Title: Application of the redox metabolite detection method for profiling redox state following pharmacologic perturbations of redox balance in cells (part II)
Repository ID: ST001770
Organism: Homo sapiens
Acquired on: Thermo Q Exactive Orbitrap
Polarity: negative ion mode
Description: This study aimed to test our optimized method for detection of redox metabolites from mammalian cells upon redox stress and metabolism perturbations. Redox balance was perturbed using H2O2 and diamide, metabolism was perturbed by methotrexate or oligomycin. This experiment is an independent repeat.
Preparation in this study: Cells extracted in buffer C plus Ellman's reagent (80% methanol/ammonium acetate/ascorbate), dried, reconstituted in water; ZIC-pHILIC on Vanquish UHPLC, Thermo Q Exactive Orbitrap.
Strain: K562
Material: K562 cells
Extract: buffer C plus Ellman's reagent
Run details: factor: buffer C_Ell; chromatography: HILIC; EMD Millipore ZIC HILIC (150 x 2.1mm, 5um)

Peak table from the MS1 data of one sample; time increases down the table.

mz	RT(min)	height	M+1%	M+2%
633.930	10.91	8.6e4	-	-
394.068	10.91	8.4e4	-	-
451.051	10.91	8.1e4	-	-
309.047	10.91	8.0e4	-	-
410.485	10.91	7.7e4	-	-
263.039	10.91	7.5e4	-	-
236.041	10.91	6.9e4	-	-
509.949	10.91	6.2e4	-	-
549.063	10.91	5.9e4	-	-
603.967	10.93	6.0e5	-	-
565.962	10.93	1.1e5	44	-
297.153	10.93	8.4e4	-	-
417.007	10.93	5.8e4	-	-
387.011	10.95	9.3e5	-	-
625.939	10.95	9.0e5	34	25
91.022	10.95	8.9e5	-	-
516.973	10.95	7.1e5	63	-
543.935	10.95	4.6e5	14	-
90.971	10.95	4.6e5	-	-
346.057	10.95	2.9e5	18	-
545.969	10.95	2.8e5	25	17
392.904	10.95	2.7e5	23	17
152.927	10.95	2.6e5	-	-
739.893	10.95	2.0e5	-	-
367.053	10.95	1.8e5	-	-
573.951	10.95	1.4e5	-	-
320.453	10.95	1.2e5	-	-
126.499	10.95	1.2e5	-	-
354.009	10.95	1.1e5	-	-
528.460	10.95	9.6e4	-	-
98.025	10.95	8.8e4	-	-
647.919	10.95	8.3e4	-	-
558.913	10.95	8.3e4	-	-
523.998	10.95	7.9e4	-	-
626.441	10.95	6.9e4	-	-
370.935	10.96	6.2e4	-	-
136.033	10.98	1.0e6	-	-
261.008	10.98	9.9e5	10	6
134.047	10.98	7.5e5	-	-
535.038	10.98	6.5e5	17	-
505.957	10.98	3.2e5	-	-
524.963	10.98	2.5e5	33	-
497.056	10.98	2.1e5	28	-
137.987	10.98	1.5e5	-	-
724.917	10.98	1.3e5	-	-
576.951	10.98	1.1e5	-	-
604.969	10.98	8.8e4	-	-
230.997	10.98	8.2e4	-	-
549.938	10.98	7.9e4	-	-
241.012	10.98	5.9e4	-	-
365.037	10.98	5.8e4	-	-
641.915	11.00	2.7e5	24	-
561.948	11.00	2.4e5	-	-
625.950	11.02	5.9e5	-	-
182.997	11.02	2.2e5	-	-
203.068	11.02	2.1e5	-	-
271.464	11.02	2.0e5	-	-
469.030	11.02	1.3e5	-	-
74.025	11.02	1.1e5	-	-
837.873	11.02	8.7e4	-	-
285.050	11.02	8.6e4	-	-
223.029	11.02	8.4e4	-	-
324.974	11.02	7.4e4	-	-
584.940	11.02	7.2e4	-	-
335.158	11.02	7.1e4	-	-
74.994	11.02	6.7e4	-	-
424.042	11.02	6.1e4	-	-
185.155	11.02	5.8e4	-	-
182.010	11.05	1.8e5	-	-
328.938	11.05	1.5e5	-	-
533.206	11.05	1.5e5	39	-
629.252	11.05	1.3e5	29	-
135.037	11.05	1.2e5	-	-
197.977	11.05	1.1e5	-	-
519.191	11.05	9.9e4	32	-
500.973	11.05	7.7e4	-	-
348.026	11.05	7.6e4	-	-
435.019	11.05	7.4e4	-	-
595.492	11.05	5.7e4	-	-
565.086	11.07	6.7e4	-	-
135.024	11.09	3.2e5	-	-
425.040	11.09	2.8e5	-	-
536.960	11.09	2.5e5	20	-
304.982	11.09	2.2e5	-	-
226.996	11.09	2.2e5	-	-
407.028	11.09	2.0e5	18	-
546.503	11.09	1.7e5	34	-
272.000	11.09	1.7e5	-	-
565.003	11.09	1.5e5	-	-
406.032	11.09	7.7e4	-	-
440.999	11.09	7.4e4	-	-
145.051	11.09	7.3e4	-	-
821.896	11.09	7.3e4	-	-
124.007	11.09	6.0e4	-	-
152.986	11.13	3.9e5	-	-
308.979	11.13	2.6e5	-	-
155.000	11.13	1.2e5	-	-
197.996	11.13	9.7e4	-	-
554.493	11.13	6.0e4	-	-
364.992	11.13	5.8e4	-	-
438.983	11.14	5.0e5	16	-
415.037	11.14	3.8e5	21	-
685.011	11.14	3.0e5	16	-
94.981	11.16	9.8e5	-	-
289.116	11.16	7.5e5	13	-
426.955	11.16	2.6e5	-	-
587.032	11.16	2.3e5	13	-
282.522	11.16	2.0e5	29	-
135.034	11.16	1.9e5	-	-
568.057	11.16	1.7e5	-	-
456.994	11.16	1.4e5	16	-
565.096	11.16	1.4e5	-	-
782.990	11.16	1.1e5	-	-
211.002	11.16	9.0e4	-	-
273.025	11.16	8.9e4	22	-
111.020	11.16	6.8e4	-	-
323.029	11.16	6.7e4	-	-
453.021	11.16	6.5e4	-	-
171.067	11.16	5.8e4	-	-
185.082	11.16	5.8e4	-	-
249.150	11.16	5.8e4	-	-
189.052	11.20	4.9e5	-	-
228.997	11.20	2.3e5	11	-
387.093	11.20	1.0e5	-	-
346.948	11.20	7.5e4	-	-
275.013	11.20	7.2e4	-	-
437.019	11.20	7.0e4	-	-
424.952	11.20	5.7e4	-	-
326.974	11.22	2.2e5	-	-
91.022	11.23	9.4e5	-	-
742.072	11.23	3.6e5	21	-
536.069	11.23	2.8e5	22	-
527.066	11.23	1.6e5	20	-
332.063	11.23	8.8e4	-	-
157.012	11.23	8.0e4	-	-
104.035	11.23	6.4e4	-	-
226.018	11.23	5.8e4	-	-
362.051	11.25	1.7e5	-	-
135.025	11.27	2.0e5	-	-
178.051	11.27	1.8e5	-	-
417.022	11.27	1.6e5	-	-
177.092	11.27	9.6e4	-	-
103.999	11.27	5.6e4	-	-
309.507	11.29	1.1e5	25	-
94.981	11.31	9.8e5	-	-
105.019	11.31	5.6e5	-	-
349.055	11.31	2.8e5	-	-
574.938	11.31	7.7e4	-	-
306.077	11.31	6.1e4	-	-
467.045	11.33	6.3e5	14	-
579.075	11.33	6.5e4	-	-
401.061	11.34	1.1e6	12	3
132.030	11.34	6.4e5	-	-
254.991	11.34	6.3e5	6	-
519.053	11.34	4.7e5	20	-
563.115	11.34	4.4e5	16	-
362.998	11.34	3.2e5	4	-
523.058	11.34	3.1e5	18	-
476.959	11.34	2.1e5	3	-
199.001	11.34	1.6e5	-	-
135.036	11.34	1.3e5	-	-
151.040	11.34	1.2e5	-	-
304.062	11.34	1.0e5	-	-
429.089	11.34	8.8e4	-	-
766.024	11.34	8.5e4	-	-
489.027	11.34	8.4e4	-	-
391.033	11.34	8.2e4	-	-
511.106	11.34	8.0e4	-	-
788.006	11.34	7.5e4	-	-
130.033	11.34	5.8e4	-	-
685.115	11.36	1.5e5	31	12
545.040	11.36	8.1e4	8	-
481.001	11.36	7.0e4	-	-
489.077	11.38	7.8e5	17	5
373.101	11.38	3.0e5	17	-
154.975	11.38	2.7e5	-	-
611.077	11.38	7.8e4	-	-
160.962	11.38	6.4e4	-	-
501.042	11.38	6.0e4	-	-
259.008	11.38	5.9e4	-	-
545.103	11.38	5.8e4	-	-
445.016	11.40	6.6e5	12	-
447.064	11.40	9.9e4	-	-
400.994	11.42	3.2e5	11	-
378.982	11.42	2.2e5	3	-
338.989	11.42	1.6e5	-	-
340.969	11.42	1.3e5	-	-
416.954	11.42	1.0e5	-	-
399.998	11.42	8.0e4	-	-
325.066	11.42	7.0e4	-	-
482.263	11.42	6.7e4	30	-
185.155	11.42	6.3e4	-	-
428.081	11.42	5.8e4	-	-
155.108	11.42	5.6e4	-	-
241.012	11.43	7.6e5	9	-
557.998	11.43	6.9e4	10	-
121.030	11.45	1.1e6	9	-
275.089	11.45	2.7e5	10	-
135.971	11.45	2.0e5	-	-
372.004	11.45	1.6e5	-	-
368.060	11.45	1.3e5	-	-
304.945	11.45	1.3e5	-	-
402.922	11.45	1.1e5	-	-
201.136	11.45	1.1e5	-	-
427.006	11.45	1.0e5	-	-
282.953	11.45	9.8e4	-	-
297.883	11.45	9.6e4	-	-
161.009	11.45	9.5e4	-	-
347.040	11.45	6.4e4	-	-
371.539	11.49	3.4e5	23	-
282.963	11.49	2.8e5	-	-
402.012	11.49	2.6e5	11	-
361.019	11.49	1.6e5	12	-
197.977	11.49	1.4e5	-	-
580.960	11.49	8.3e4	-	-
100.040	11.49	6.2e4	-	-
241.060	11.51	1.8e5	-	-
94.981	11.52	1.0e6	-	-
118.999	11.52	8.8e5	-	-
440.133	11.52	3.9e5	17	-
744.088	11.52	3.7e5	25	-
219.563	11.52	2.7e5	19	-
395.024	11.52	1.9e5	10	-
275.018	11.52	1.7e5	-	-
353.009	11.52	1.3e5	-	-
206.968	11.52	1.1e5	-	-
143.072	11.52	6.8e4	-	-
220.147	11.52	5.7e4	-	-
295.885	11.54	1.3e5	-	-
289.068	11.54	9.4e4	-	-
321.055	11.56	1.6e5	-	-
643.120	11.60	4.3e5	19	13
112.988	11.60	1.4e5	-	-
348.956	11.60	6.7e4	-	-
532.843	11.60	6.1e4	-	-
149.009	11.63	2.5e5	-	-
294.984	11.63	5.7e4	-	-
224.916	11.63	5.6e4	-	-
260.893	11.65	6.7e4	-	-
129.019	11.67	6.6e5	-	-
146.046	11.67	2.9e5	-	-
336.888	11.67	1.8e5	-	-
198.918	11.67	1.6e5	-	-
434.865	11.67	1.3e5	-	-
220.900	11.67	1.0e5	-	-
190.036	11.67	1.0e5	-	-
219.969	11.67	6.3e4	-	-
385.063	11.67	6.2e4	-	-
136.962	11.67	5.7e4	-	-
295.031	11.67	5.7e4	-	-
288.997	11.67	5.6e4	-	-
465.983	11.69	2.2e5	-	-
367.053	11.69	2.0e5	-	-
94.981	11.71	1.0e6	-	-
89.024	11.71	4.8e5	-	-
338.067	11.71	1.3e5	5	-
158.944	11.71	9.0e4	-	-
102.056	11.71	6.2e4	-	-
122.968	11.71	5.8e4	-	-
199.970	11.74	3.7e5	-	-
168.982	11.74	3.3e5	-	-
187.025	11.74	6.7e4	-	-
156.943	11.74	6.0e4	-	-
374.998	11.76	6.7e5	9	-
205.036	11.78	2.5e5	-	-
352.969	11.78	2.3e5	11	-
264.952	11.78	1.2e5	-	-
129.056	11.78	9.3e4	-	-
286.934	11.78	8.4e4	-	-
380.545	11.78	8.3e4	-	-
236.024	11.80	1.9e5	23	-
121.030	11.82	1.0e6	-	-
334.958	11.82	9.9e5	8	3
359.003	11.82	4.0e5	13	4
343.008	11.82	3.1e5	14	-
562.949	11.82	2.5e5	20	10
197.978	11.82	1.9e5	-	-
244.953	11.82	1.5e5	-	-
112.988	11.82	1.3e5	-	-
148.965	11.82	1.2e5	-	-
225.538	11.82	9.0e4	18	-
829.085	11.82	7.3e4	-	-
226.942	11.82	6.8e4	-	-
306.569	11.82	6.5e4	-	-
633.130	11.85	6.0e5	25	9
147.030	11.85	5.2e5	-	-
88.988	11.85	4.9e5	-	-
452.083	11.85	2.7e5	20	-
709.126	11.85	2.5e5	20	-
731.108	11.85	1.8e5	30	-
667.067	11.85	1.2e5	34	56
409.100	11.85	1.0e5	5	-
753.092	11.85	1.0e5	-	-
655.112	11.85	9.5e4	-	-
205.160	11.85	8.6e4	-	-
279.036	11.85	7.9e4	-	-
617.155	11.85	6.7e4	28	-
649.095	11.85	6.1e4	-	-
588.077	11.89	4.8e5	18	6
377.014	11.89	4.6e5	13	-
179.020	11.89	2.4e5	-	-
275.089	11.89	1.7e5	12	-
306.067	11.89	1.2e5	-	-
313.004	11.89	1.1e5	-	-
293.534	11.89	8.0e4	-	-
265.020	11.92	1.3e5	-	-
558.039	11.94	7.7e4	51	-
443.001	11.94	6.6e4	-	-
602.920	11.96	3.6e5	5	-
273.002	11.96	9.9e4	-	-
100.988	11.96	9.9e4	-	-
186.965	11.96	9.4e4	-	-
624.905	11.96	8.8e4	-	-
594.927	11.96	6.4e4	-	-
550.922	11.96	6.1e4	-	-
177.029	11.96	5.7e4	-	-
252.960	11.98	1.3e5	-	-
610.907	11.98	6.7e4	-	-
78.959	12.00	8.9e5	-	-
264.943	12.00	7.7e5	5	6
261.073	12.00	6.7e5	12	-
89.024	12.00	4.8e5	-	-
501.935	12.00	1.4e5	21	-
618.888	12.00	1.2e5	-	-
176.927	12.00	1.2e5	-	-
526.911	12.00	1.2e5	24	23
359.990	12.00	1.0e5	-	-
542.890	12.00	9.2e4	-	-
561.913	12.00	8.2e4	-	-
338.005	12.00	8.0e4	-	-
512.925	12.00	7.9e4	-	-
353.005	12.00	7.3e4	-	-
542.929	12.00	6.8e4	-	-
526.928	12.00	6.2e4	-	-
515.926	12.00	6.2e4	-	-
195.051	12.00	6.1e4	-	-
200.994	12.00	5.8e4	-	-
493.947	12.02	4.4e5	20	-
494.447	12.02	1.3e5	68	-
370.970	12.02	8.5e4	-	-
372.986	12.03	9.7e5	7	3
282.953	12.03	7.4e5	5	4
520.908	12.03	4.6e5	11	-
247.057	12.03	4.1e5	10	-
306.998	12.03	3.5e5	-	-
194.936	12.03	3.1e5	-	-
304.982	12.03	2.9e5	-	-
392.904	12.03	1.7e5	23	20
229.047	12.03	1.6e5	15	-
496.989	12.03	1.5e5	19	-
158.925	12.03	1.0e5	-	-
204.999	12.03	1.0e5	-	-
472.978	12.03	8.7e4	-	-
522.942	12.03	8.4e4	23	-
553.925	12.03	8.1e4	-	-
302.967	12.03	6.7e4	-	-
572.902	12.03	6.2e4	-	-
345.025	12.03	5.8e4	-	-
272.992	12.05	4.9e5	10	-
323.029	12.05	4.0e5	-	-
624.894	12.05	9.4e4	-	-
602.912	12.07	6.2e5	11	-
966.936	12.07	2.4e5	24	-
111.020	12.07	1.9e5	-	-
618.878	12.07	1.8e5	-	-
988.914	12.07	1.6e5	33	-
96.956	12.07	1.2e5	-	-
241.012	12.07	6.0e4	-	-
603.901	12.09	8.8e4	-	-
442.018	12.11	4.3e5	13	-
252.463	12.11	3.0e5	-	-
268.997	12.11	2.7e5	-	-
492.933	12.11	2.2e5	-	-
197.977	12.11	2.0e5	-	-
700.879	12.11	1.5e5	-	-
174.938	12.11	1.3e5	-	-
580.930	12.13	1.5e5	-	-
604.897	12.13	7.2e4	29	-
290.968	12.14	5.8e5	7	-
118.942	12.14	5.4e5	-	-
195.927	12.14	4.3e5	-	-
176.917	12.14	4.1e5	-	-
97.959	12.14	2.2e5	-	-
330.843	12.14	1.8e5	-	-
415.956	12.14	1.5e5	-	-
112.988	12.14	1.3e5	-	-
722.864	12.14	1.3e5	-	-
716.848	12.14	1.2e5	-	-
300.945	12.14	9.9e4	-	-
211.002	12.14	9.2e4	-	-
539.985	12.14	7.1e4	-	-
456.809	12.14	6.5e4	-	-
138.971	12.18	5.9e5	-	-
556.908	12.18	2.4e5	9	-
96.964	12.18	2.4e5	-	-
388.936	12.18	2.3e5	-	-
218.905	12.18	2.2e5	-	-
152.918	12.18	1.6e5	-	-
314.877	12.18	1.4e5	-	-
314.865	12.18	1.1e5	-	-
